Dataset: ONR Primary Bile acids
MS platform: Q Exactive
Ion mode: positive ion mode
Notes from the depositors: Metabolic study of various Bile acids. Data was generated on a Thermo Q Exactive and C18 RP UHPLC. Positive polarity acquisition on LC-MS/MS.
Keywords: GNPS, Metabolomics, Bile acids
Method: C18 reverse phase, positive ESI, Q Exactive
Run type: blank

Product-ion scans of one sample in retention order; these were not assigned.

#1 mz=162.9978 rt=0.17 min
INTENSE (above 50% of base peak): m/z 84.9598	139.9821
MODERATE (10-50%): m/z 80.9454	102.9705	105.0336	116.9661	140.0301
FAINT (below 10%): m/z 55.9348	76.0017	108.9631	116.9970	122.0197	151.1664

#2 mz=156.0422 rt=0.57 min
INTENSE (above 50% of base peak): m/z 113.9637	156.0421
MODERATE (10-50%): m/z 72.9374	74.0967	90.9476	114.9658	115.9639	130.0632	131.9742
FAINT (below 10%): m/z 73.9379	74.9378	91.9478	108.0868	108.9583	112.0526	130.0717	132.9589	132.9765	133.9743	138.1828	139.9198	150.9696

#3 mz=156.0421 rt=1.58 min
INTENSE (above 50% of base peak): m/z 156.0421
MODERATE (10-50%): m/z 72.9374	74.0967	113.9637	115.9641	130.0629	131.9744
FAINT (below 10%): m/z 56.0156	67.8836	69.0521	73.9380	74.9378	90.9477	114.9653	126.9554	132.9756	133.9745

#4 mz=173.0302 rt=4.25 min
INTENSE (above 50% of base peak): m/z 122.0191	150.0141
MODERATE (10-50%): m/z 132.0035	148.9771
FAINT (below 10%): m/z 57.0702	80.9924	89.9397	90.9033	97.0074	99.0032	104.0081	107.9506	125.9608	130.1587	130.9664	131.9294	145.0352	149.9402	149.9796

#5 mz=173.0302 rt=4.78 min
INTENSE (above 50% of base peak): m/z 122.0192	150.0142
MODERATE (10-50%): m/z 99.0032	132.0033	148.9775
FAINT (below 10%): m/z 57.0704	89.9396	97.0072	104.0086	107.9503	116.1066	119.9604	130.1590	130.9662	131.9298	149.9406

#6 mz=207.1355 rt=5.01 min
INTENSE (above 50% of base peak): m/z 84.9598
MODERATE (10-50%): m/z 102.9702	125.9863	143.9965	207.1359
FAINT (below 10%): m/z 107.0006	115.9642	133.9753	149.0598	162.0069	165.1137	202.9615

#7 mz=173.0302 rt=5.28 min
INTENSE (above 50% of base peak): m/z 122.0192	150.0141
MODERATE (10-50%): m/z 99.0032	132.0035	148.9774
FAINT (below 10%): m/z 57.0704	80.9927	89.9400	90.9031	104.0087	130.1594	130.9664	131.9299	149.9404	173.0302

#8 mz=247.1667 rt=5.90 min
INTENSE (above 50% of base peak): m/z 124.0869
FAINT (below 10%): m/z 53.9420

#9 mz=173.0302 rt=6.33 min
INTENSE (above 50% of base peak): m/z 122.0191	150.0142
MODERATE (10-50%): m/z 132.0031	148.9769	149.9402
FAINT (below 10%): m/z 57.0704	69.9326	90.9033	99.0033	100.0242	130.1583	130.9659	131.9297

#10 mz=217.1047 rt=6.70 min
INTENSE (above 50% of base peak): m/z 217.1045
MODERATE (10-50%): m/z 80.9480	90.9767
FAINT (below 10%): m/z 66.8922	88.0253	95.0056

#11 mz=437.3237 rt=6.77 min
INTENSE (above 50% of base peak): m/z 437.3233
FAINT (below 10%): m/z 176.9700	234.2399	419.3097

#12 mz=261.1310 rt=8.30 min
INTENSE (above 50% of base peak): m/z 261.1313
FAINT (below 10%): m/z 58.0240	99.8696	114.0748	203.8788
